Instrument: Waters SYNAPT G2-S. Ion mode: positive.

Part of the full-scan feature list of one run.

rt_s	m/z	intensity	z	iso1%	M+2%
23	133.0858	5.5e3	-	-	-
23	387.0956	5.2e3	-	-	-
23	97.9688	4.9e3	-	-	-
23	682.4192	4.8e3	1	38	-
23	372.2416	4.7e3	-	-	-
23	323.2249	4.7e3	-	-	-
23	484.3827	4.7e3	1	32	-
23	652.4102	4.5e3	1	49	-
23	411.3610	4.5e3	1	34	-
23	516.2422	4.4e3	1	52	-
23	702.4979	4.3e3	1	68	-
23	295.1936	4.2e3	-	-	-
23	395.2058	4.1e3	-	-	-
23	547.3298	4.1e3	1	45	-
23	591.3556	4.0e3	1	48	-
23	233.0914	3.8e3	-	-	-
23	316.9287	3.8e3	-	-	-
23	311.1660	3.7e3	-	-	-
23	443.2663	3.7e3	-	-	-
23	792.5654	3.7e3	1	56	-
23	443.2965	3.5e3	-	-	-
23	429.3718	3.3e3	-	-	-
23	339.1980	3.3e3	-	-	-
23	722.5041	3.3e3	-	-	-
23	440.2098	3.3e3	-	-	-
23	647.4108	3.2e3	-	-	-
23	380.2241	3.1e3	-	-	-
23	696.4351	3.1e3	1	55	-
23	352.1932	3.0e3	-	-	-
23	802.5833	2.9e3	-	-	-
23	173.0708	2.8e3	-	-	-
23	353.2653	2.8e3	-	-	-
23	181.1009	2.8e3	-	-	-
23	318.9266	2.8e3	-	-	-
23	332.3307	2.7e3	-	-	-
23	317.1467	2.7e3	-	-	-
23	388.2519	2.7e3	-	-	-
23	321.3147	2.6e3	-	-	-
23	217.1039	2.5e3	-	-	-
23	746.5237	2.4e3	-	-	-
23	619.4011	2.4e3	-	-	-
23	599.3228	2.4e3	-	-	-
23	836.5901	2.3e3	-	-	-
23	324.2429	2.3e3	-	-	-
23	161.0710	2.3e3	-	-	-
23	823.3117	2.3e3	1	53	-
23	245.0782	2.3e3	-	-	-
23	635.3810	2.3e3	-	-	-
23	221.1379	2.2e3	-	-	-
23	123.0551	2.2e3	-	-	-
23	465.1534	2.2e3	-	-	-
23	304.2842	2.2e3	-	-	-
23	397.1997	2.2e3	-	-	-
23	665.3923	2.1e3	-	-	-
23	465.3399	2.1e3	-	-	-
23	621.3670	2.1e3	-	-	-
23	441.3173	2.1e3	-	-	-
23	139.9879	2.1e3	-	-	-
23	634.4507	2.0e3	-	-	-
23	681.4932	2.0e3	-	-	-
23	499.1627	2.0e3	-	-	-
23	467.2442	2.0e3	-	-	-
23	430.3865	1.9e3	-	-	-
23	240.8848	1.9e3	-	-	-
23	467.3557	1.8e3	-	-	-
23	876.6207	1.7e3	-	-	-
23	423.3302	1.7e3	-	-	-
23	636.3817	1.7e3	-	-	-
23	105.0701	1.7e3	-	-	-
23	230.2476	1.6e3	-	-	-
23	497.2346	1.6e3	-	-	-
23	310.3095	1.6e3	-	-	-
23	266.1717	1.6e3	-	-	-
23	124.0394	1.6e3	-	-	-
23	402.3571	1.5e3	-	-	-
23	347.1205	1.5e3	-	-	-
23	234.0037	1.5e3	-	-	-
23	226.1802	1.5e3	-	-	-
23	91.0545	1.5e3	-	-	-
23	370.2686	1.5e3	-	-	-
23	409.3448	1.5e3	-	-	-
23	418.7995	1.5e3	-	-	-
23	100.9567	1.5e3	-	-	-
23	421.2515	1.4e3	-	-	-
23	766.5278	1.4e3	-	-	-
23	784.4880	1.4e3	-	-	-
23	159.1165	1.4e3	-	-	-
23	687.4862	1.4e3	-	-	-
23	401.1678	1.3e3	-	-	-
23	709.4186	1.3e3	-	-	-
23	141.9585	1.3e3	-	-	-
23	107.0857	1.3e3	-	-	-
23	848.5133	1.3e3	-	-	-
23	431.3504	1.2e3	-	-	-
23	858.5258	1.2e3	-	-	-
23	283.0779	1.2e3	-	-	-
23	880.6176	1.2e3	-	-	-
23	540.4612	1.2e3	-	-	-
23	892.5371	1.1e3	-	-	-
23	962.4114	1.1e3	-	-	-
23	241.0675	1.1e3	-	-	-
23	93.9741	9.9e2	-	-	-
23	225.1119	9.8e2	-	-	-
23	451.1707	9.5e2	-	-	-
24	453.1662	6.4e4	1	28	13
24	437.1923	4.5e4	1	28	7
24	341.3043	2.4e4	1	23	-
24	338.3409	2.2e4	1	26	-
24	227.2002	2.1e4	1	16	-
24	313.2731	1.1e4	1	23	-
24	503.3050	5.7e3	-	-	-
24	167.9935	5.3e3	-	-	-
24	221.0916	5.3e3	-	-	-
24	713.5161	5.2e3	1	70	-
24	445.3663	4.6e3	1	42	-
24	305.1563	4.4e3	-	-	-
24	191.0813	4.3e3	-	-	-
24	487.3228	4.2e3	-	-	-
24	757.5412	4.2e3	-	-	-
24	481.2612	4.1e3	-	-	-
24	349.1823	4.0e3	-	-	-
24	427.3561	3.9e3	1	33	-
24	261.1300	3.8e3	-	-	-
24	599.4300	3.8e3	1	38	28
24	531.3488	3.6e3	-	-	-
24	393.2086	3.5e3	-	-	-
24	489.2084	3.3e3	-	-	-
24	525.2864	3.1e3	-	-	-
24	575.3747	2.9e3	-	-	-
24	569.3128	2.9e3	-	-	-
24	729.4893	2.7e3	-	-	-
24	613.3387	2.7e3	-	-	-
24	413.3761	2.5e3	-	-	-
24	621.4159	2.4e3	1	44	-
24	285.0937	2.4e3	-	-	-
24	311.2932	2.4e3	-	-	-
24	332.1913	2.4e3	-	-	-
24	643.3498	2.4e3	-	-	-
24	615.4188	2.3e3	-	-	-
24	709.4689	2.3e3	-	-	-
24	845.5916	2.2e3	-	-	-
24	555.2972	2.2e3	-	-	-
24	641.4418	2.1e3	-	-	-
24	773.5153	2.1e3	-	-	-
24	511.2704	2.1e3	-	-	-
24	440.3577	2.1e3	-	-	-
24	265.2520	2.0e3	-	-	-
24	678.4760	2.0e3	-	-	-
24	409.1826	2.0e3	-	-	-
24	846.6056	1.9e3	-	-	-
24	687.3742	1.9e3	-	-	-
24	731.4009	1.8e3	-	-	-
24	553.3924	1.7e3	-	-	-
24	399.2691	1.7e3	-	-	-
24	597.4165	1.7e3	-	-	-
24	152.0160	1.7e3	-	-	-
24	250.1774	1.7e3	-	-	-
24	681.4146	1.6e3	-	-	-
24	511.3816	1.6e3	-	-	-
24	555.4082	1.6e3	-	-	-
24	534.3154	1.6e3	-	-	-
24	643.4606	1.6e3	-	-	-
24	657.3648	1.5e3	-	-	-
24	489.3129	1.4e3	-	-	-
24	637.3038	1.4e3	-	-	-
24	507.3230	1.4e3	-	-	-
24	549.3386	1.4e3	-	-	-
24	489.3368	1.4e3	-	-	-
24	335.1665	1.3e3	-	-	-
24	423.2196	1.3e3	-	-	-
24	131.9299	1.2e3	-	-	-
24	889.6211	1.2e3	-	-	-
24	95.0855	9.7e2	-	-	-
24	203.1060	9.5e2	-	-	-
24	554.5472	9.0e2	-	-	-
25	669.4897	8.4e3	1	46	-
25	625.4629	8.2e3	1	43	-
25	299.2940	5.9e3	1	28	-
25	395.3661	5.6e3	1	43	-
25	271.2628	4.9e3	-	-	-
25	581.4375	4.6e3	1	44	-
25	551.3279	3.9e3	-	-	-
25	758.5566	3.0e3	1	49	-
25	371.7166	3.0e3	2	55	-
25	801.5679	2.7e3	1	81	-
25	495.2642	2.4e3	-	-	-
25	379.7029	2.4e3	2	61	-
25	685.4667	2.2e3	-	-	-
25	284.2941	1.5e3	-	-	-
25	443.3509	1.4e3	-	-	-
25	679.4879	1.4e3	-	-	-
25	325.2729	1.2e3	-	-	-
25	598.4171	1.2e3	-	-	-
25	175.1481	1.1e3	-	-	-
25	435.1982	1.1e3	-	-	-
25	631.4166	1.0e3	-	-	-
25	368.4246	9.9e2	-	-	-
26	663.4516	4.0e4	1	48	14
26	397.3817	1.5e4	1	35	-
26	685.4340	1.2e4	1	45	14
